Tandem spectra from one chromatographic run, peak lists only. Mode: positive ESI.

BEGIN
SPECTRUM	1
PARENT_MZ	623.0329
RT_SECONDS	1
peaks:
331.954: 14; 393.968: 20
413.979: 12; 415.976: 15
455.987: 18; 475.995: 28
477.989: 39; 540.005: 100
558.017: 39; 623.034: 97
END

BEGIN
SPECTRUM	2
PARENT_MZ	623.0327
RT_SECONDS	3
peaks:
393.970: 22; 413.977: 14
415.973: 15; 455.987: 21
475.995: 18; 477.992: 36
540.006: 100; 541.011: 12
558.016: 36; 623.032: 99
END

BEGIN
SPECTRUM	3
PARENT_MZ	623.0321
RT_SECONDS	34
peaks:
331.954: 14; 351.961: 12
393.968: 23; 413.979: 17
455.988: 19; 475.992: 20
477.991: 42; 540.008: 100
558.012: 33; 623.034: 96
END

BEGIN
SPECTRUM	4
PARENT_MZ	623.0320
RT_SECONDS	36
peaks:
351.963: 14; 393.971: 25
413.978: 14; 415.974: 15
455.987: 22; 475.997: 26
477.989: 37; 540.006: 100
558.017: 37; 623.033: 98
END

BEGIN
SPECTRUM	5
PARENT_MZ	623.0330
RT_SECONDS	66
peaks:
331.955: 12; 393.969: 26
413.976: 15; 415.971: 13
455.986: 21; 475.995: 30
477.987: 40; 540.006: 100
558.016: 38; 623.031: 98
END

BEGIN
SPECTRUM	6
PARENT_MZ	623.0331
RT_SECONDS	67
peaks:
393.970: 23; 413.975: 15
415.971: 17; 455.989: 23
475.993: 20; 477.989: 41
540.006: 99; 541.010: 14
558.014: 27; 623.032: 100
END

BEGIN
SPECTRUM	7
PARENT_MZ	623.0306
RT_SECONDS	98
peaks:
393.972: 24; 413.979: 12
415.974: 14; 455.988: 18
475.996: 24; 477.991: 37
540.007: 100; 541.009: 14
558.014: 35; 623.031: 92
END

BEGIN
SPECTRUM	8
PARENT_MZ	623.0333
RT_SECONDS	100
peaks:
393.970: 21; 413.979: 14
415.973: 12; 455.985: 18
475.991: 20; 477.989: 36
540.006: 100; 541.009: 11
558.020: 32; 623.032: 85
END

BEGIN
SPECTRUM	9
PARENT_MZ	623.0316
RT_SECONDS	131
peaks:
331.955: 13; 393.969: 22
413.977: 17; 415.972: 15
455.986: 22; 475.994: 22
477.990: 39; 540.007: 100
558.014: 35; 623.032: 96
END

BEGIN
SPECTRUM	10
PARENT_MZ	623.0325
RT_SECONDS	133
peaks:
331.952: 13; 393.969: 23
413.977: 13; 415.971: 17
455.988: 24; 475.991: 19
477.989: 37; 540.006: 100
558.015: 30; 623.032: 93
END

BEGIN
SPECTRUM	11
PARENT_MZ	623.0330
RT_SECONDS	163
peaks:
331.955: 15; 393.970: 28
413.977: 16; 415.974: 17
455.990: 22; 475.993: 22
477.984: 36; 540.003: 95
558.018: 36; 623.032: 100
END

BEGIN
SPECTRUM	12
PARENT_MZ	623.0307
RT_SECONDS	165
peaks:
331.954: 12; 393.970: 23
413.977: 14; 415.976: 11
455.987: 18; 475.989: 22
477.989: 34; 540.007: 100
558.018: 32; 623.032: 89
END

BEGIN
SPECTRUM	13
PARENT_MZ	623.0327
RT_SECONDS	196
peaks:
331.952: 13; 393.971: 30
413.975: 12; 415.972: 18
455.985: 18; 475.996: 30
477.992: 46; 540.005: 100
558.014: 33; 623.030: 97
END

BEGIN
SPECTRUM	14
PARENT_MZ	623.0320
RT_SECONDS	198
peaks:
331.954: 16; 393.972: 27
413.976: 21; 415.969: 14
455.985: 20; 475.995: 24
477.990: 44; 540.006: 100
558.016: 34; 623.031: 95
END

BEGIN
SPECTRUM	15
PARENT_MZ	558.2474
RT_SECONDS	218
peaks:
126.006: 6; 205.042: 5
233.086: 19; 299.078: 6
339.222: 6; 341.212: 5
399.012: 6; 444.137: 6
558.247: 100
END

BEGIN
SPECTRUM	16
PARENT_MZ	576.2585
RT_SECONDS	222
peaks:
309.173: 3; 532.199: 3
574.249: 5; 576.259: 100
END

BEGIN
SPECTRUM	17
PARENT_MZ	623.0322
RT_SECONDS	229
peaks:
393.971: 32; 413.976: 17
415.973: 16; 455.986: 21
475.996: 29; 477.988: 41
540.005: 100; 541.005: 13
558.019: 34; 623.032: 94
END

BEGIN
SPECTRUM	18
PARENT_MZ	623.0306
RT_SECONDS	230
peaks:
331.955: 13; 393.967: 27
413.977: 18; 415.971: 17
455.989: 26; 475.993: 21
477.990: 46; 540.005: 98
558.014: 37; 623.032: 100
END

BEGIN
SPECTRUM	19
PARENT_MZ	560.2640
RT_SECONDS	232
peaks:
164.123: 6; 211.148: 5
327.067: 5; 463.089: 5
558.225: 7; 560.262: 100
END

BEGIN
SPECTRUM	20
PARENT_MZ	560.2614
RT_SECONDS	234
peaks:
544.232: 4; 560.259: 100
END

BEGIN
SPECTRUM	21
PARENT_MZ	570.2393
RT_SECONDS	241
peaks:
396.144: 5; 500.255: 14
518.183: 5; 518.256: 13
536.222: 5; 537.275: 6
552.212: 17; 553.205: 5
554.230: 5; 570.238: 100
END

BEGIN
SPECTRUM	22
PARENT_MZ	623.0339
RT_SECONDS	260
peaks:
331.952: 13; 393.967: 23
413.977: 15; 415.971: 18
455.988: 19; 475.994: 24
477.985: 34; 540.006: 100
558.017: 35; 623.033: 89
END

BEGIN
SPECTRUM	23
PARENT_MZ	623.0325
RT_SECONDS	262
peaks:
393.971: 25; 413.975: 14
415.971: 16; 455.985: 16
475.992: 20; 477.990: 39
540.005: 100; 541.005: 15
558.017: 35; 623.033: 96
END

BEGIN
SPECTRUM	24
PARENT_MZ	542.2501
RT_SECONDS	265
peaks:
109.108: 4; 149.997: 5
304.010: 4; 413.274: 5
542.251: 100
END

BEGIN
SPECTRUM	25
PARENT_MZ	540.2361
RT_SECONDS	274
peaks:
148.006: 4; 369.185: 2
522.233: 3; 538.212: 3
540.236: 100
END

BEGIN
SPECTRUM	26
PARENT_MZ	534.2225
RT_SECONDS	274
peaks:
135.009: 3; 148.010: 12
208.053: 4; 217.032: 3
420.999: 3; 516.213: 4
517.208: 4; 518.185: 3
518.247: 4; 534.219: 100
END

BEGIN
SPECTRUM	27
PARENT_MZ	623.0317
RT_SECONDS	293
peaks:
331.951: 15; 393.973: 26
413.975: 15; 415.975: 15
455.986: 24; 475.995: 25
477.990: 43; 540.004: 100
558.018: 36; 623.031: 92
END

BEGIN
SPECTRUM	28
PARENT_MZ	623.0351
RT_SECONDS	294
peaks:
351.959: 12; 393.968: 25
413.973: 20; 455.987: 25
475.998: 24; 477.988: 50
540.004: 98; 541.006: 18
558.017: 44; 623.033: 100
END

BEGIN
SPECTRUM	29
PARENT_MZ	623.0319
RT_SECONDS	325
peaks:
331.955: 13; 393.972: 25
413.978: 15; 415.974: 16
455.987: 18; 475.997: 22
477.990: 33; 540.004: 100
558.016: 27; 623.033: 83
END

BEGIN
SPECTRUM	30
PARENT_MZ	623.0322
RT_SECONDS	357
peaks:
393.968: 24; 413.977: 16
415.971: 18; 455.990: 23
475.984: 23; 477.986: 36
540.007: 100; 541.006: 16
558.018: 35; 623.027: 73
END

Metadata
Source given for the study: animalia
Mass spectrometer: maXis
Preparation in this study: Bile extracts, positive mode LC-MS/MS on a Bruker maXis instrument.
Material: bile
Method: positive mode LC-MS/MS, maXis
Dataset: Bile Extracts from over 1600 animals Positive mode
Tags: Bile Acids, Animals, Bile Salts
MassIVE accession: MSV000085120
